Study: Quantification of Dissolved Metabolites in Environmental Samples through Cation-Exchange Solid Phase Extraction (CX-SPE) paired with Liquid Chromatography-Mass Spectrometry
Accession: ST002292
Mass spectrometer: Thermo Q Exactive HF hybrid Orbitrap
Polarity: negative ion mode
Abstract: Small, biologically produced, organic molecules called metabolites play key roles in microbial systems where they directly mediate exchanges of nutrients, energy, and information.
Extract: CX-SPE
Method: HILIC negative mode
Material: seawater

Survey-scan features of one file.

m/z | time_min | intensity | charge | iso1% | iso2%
139.050 | 10.17 | 1.4e5 | - | - | -
165.077 | 10.17 | 1.4e5 | - | - | -
94.040 | 10.17 | 1.4e5 | - | - | -
102.055 | 10.17 | 1.4e5 | - | - | -
119.060 | 10.17 | 1.4e5 | - | - | -
164.046 | 10.17 | 1.4e5 | - | - | -
88.987 | 10.17 | 1.4e5 | - | - | -
98.035 | 10.17 | 1.3e5 | - | - | -
89.013 | 10.17 | 1.3e5 | - | - | -
188.057 | 10.17 | 1.3e5 | - | - | -
204.089 | 10.17 | 1.3e5 | - | - | -
224.094 | 10.17 | 1.3e5 | - | - | -
117.019 | 10.17 | 1.3e5 | - | - | -
96.008 | 10.17 | 1.3e5 | - | - | -
142.040 | 10.17 | 1.3e5 | - | - | -
150.030 | 10.17 | 1.3e5 | - | - | -
237.089 | 10.17 | 1.2e5 | - | - | -
110.024 | 10.17 | 1.2e5 | - | - | -
217.073 | 10.17 | 1.2e5 | - | - | -
151.051 | 10.17 | 1.2e5 | - | - | -
120.019 | 10.17 | 1.2e5 | - | - | -
215.093 | 10.17 | 1.2e5 | - | - | -
235.122 | 10.17 | 1.2e5 | - | - | -
137.046 | 10.17 | 1.2e5 | - | - | -
181.991 | 10.17 | 1.2e5 | - | - | -
203.093 | 10.17 | 1.1e5 | - | - | -
135.030 | 10.17 | 1.1e5 | - | - | -
242.105 | 10.17 | 1.1e5 | - | - | -
188.094 | 10.17 | 1.1e5 | - | - | -
110.071 | 10.17 | 1.1e5 | - | - | -
155.045 | 10.17 | 1.0e5 | - | - | -
95.060 | 10.17 | 1.0e5 | - | - | -
123.019 | 10.17 | 9.9e4 | - | - | -
134.864 | 10.17 | 9.6e4 | - | - | -
223.073 | 10.17 | 9.5e4 | - | - | -
185.046 | 10.17 | 9.4e4 | - | - | -
293.176 | 10.17 | 9.2e4 | - | - | -
170.046 | 10.17 | 9.0e4 | - | - | -
226.073 | 10.17 | 8.7e4 | - | - | -
240.089 | 10.17 | 8.5e4 | - | - | -
112.039 | 10.17 | 8.5e4 | - | - | -
176.057 | 10.17 | 8.2e4 | - | - | -
203.057 | 10.17 | 7.8e4 | - | - | -
126.030 | 10.17 | 7.8e4 | - | - | -
215.056 | 10.17 | 7.7e4 | - | - | -
112.998 | 10.17 | 7.6e4 | - | - | -
197.083 | 10.17 | 6.9e4 | - | - | -
79.029 | 10.17 | 6.7e4 | - | - | -
115.050 | 10.17 | 6.4e4 | - | - | -
117.045 | 10.17 | 6.0e4 | - | - | -
135.019 | 10.17 | 5.8e4 | - | - | -
229.072 | 10.17 | 5.4e4 | - | - | -
125.071 | 10.17 | 5.0e4 | - | - | -
341.110 | 10.17 | 4.7e4 | - | - | -
152.035 | 10.17 | 4.3e4 | - | - | -
112.014 | 10.17 | 4.3e4 | - | - | -
154.025 | 10.17 | 4.1e4 | - | - | -
235.953 | 10.18 | 2.1e5 | - | - | -
87.044 | 10.18 | 1.8e5 | - | - | -
88.003 | 10.18 | 1.4e5 | - | - | -
167.053 | 10.18 | 1.2e5 | - | - | -
99.055 | 10.18 | 9.8e4 | - | - | -
128.034 | 10.18 | 8.9e4 | - | - | -
95.984 | 10.18 | 4.1e4 | - | - | -
127.039 | 10.18 | 4.1e4 | - | - | -
108.995 | 10.20 | 5.2e4 | - | - | -
210.004 | 10.21 | 1.5e5 | - | - | -
166.014 | 10.21 | 9.2e4 | - | - | -
207.030 | 10.21 | 7.9e4 | - | - | -
171.102 | 10.21 | 4.2e4 | - | - | -
61.009 | 10.21 | 4.2e4 | - | - | -
163.039 | 10.23 | 5.6e4 | - | - | -
147.044 | 10.25 | 7.2e4 | - | - | -
205.997 | 10.25 | 5.8e4 | - | - | -
191.035 | 10.25 | 5.5e4 | - | - | -
61.001 | 10.26 | 2.3e5 | - | - | -
213.010 | 10.26 | 6.2e4 | - | - | -
212.019 | 10.26 | 6.1e4 | - | - | -
94.962 | 10.26 | 5.4e4 | - | - | -
127.025 | 10.26 | 5.2e4 | - | - | -
125.899 | 10.28 | 8.0e4 | - | - | -
199.007 | 10.29 | 2.8e5 | - | - | -
201.015 | 10.29 | 2.3e5 | - | - | -
179.997 | 10.29 | 1.2e5 | - | - | -
212.982 | 10.29 | 6.8e4 | - | - | -
160.991 | 10.29 | 6.4e4 | - | - | -
61.027 | 10.29 | 5.4e4 | - | - | -
178.073 | 10.29 | 4.6e4 | - | - | -
257.013 | 10.29 | 4.3e4 | - | - | -
152.993 | 10.31 | 1.4e5 | - | - | -
225.023 | 10.31 | 7.3e4 | - | - | -
114.935 | 10.32 | 1.4e5 | - | - | -
223.036 | 10.32 | 5.2e4 | - | - | -
97.971 | 10.34 | 4.4e4 | - | - | -
339.121 | 10.34 | 4.3e4 | - | - | -
139.062 | 10.34 | 4.2e4 | - | - | -
339.905 | 10.36 | 6.7e4 | - | - | -
135.056 | 10.37 | 9.2e4 | - | - | -
212.016 | 10.37 | 5.3e4 | - | - | -
227.082 | 10.37 | 5.3e4 | - | - | -
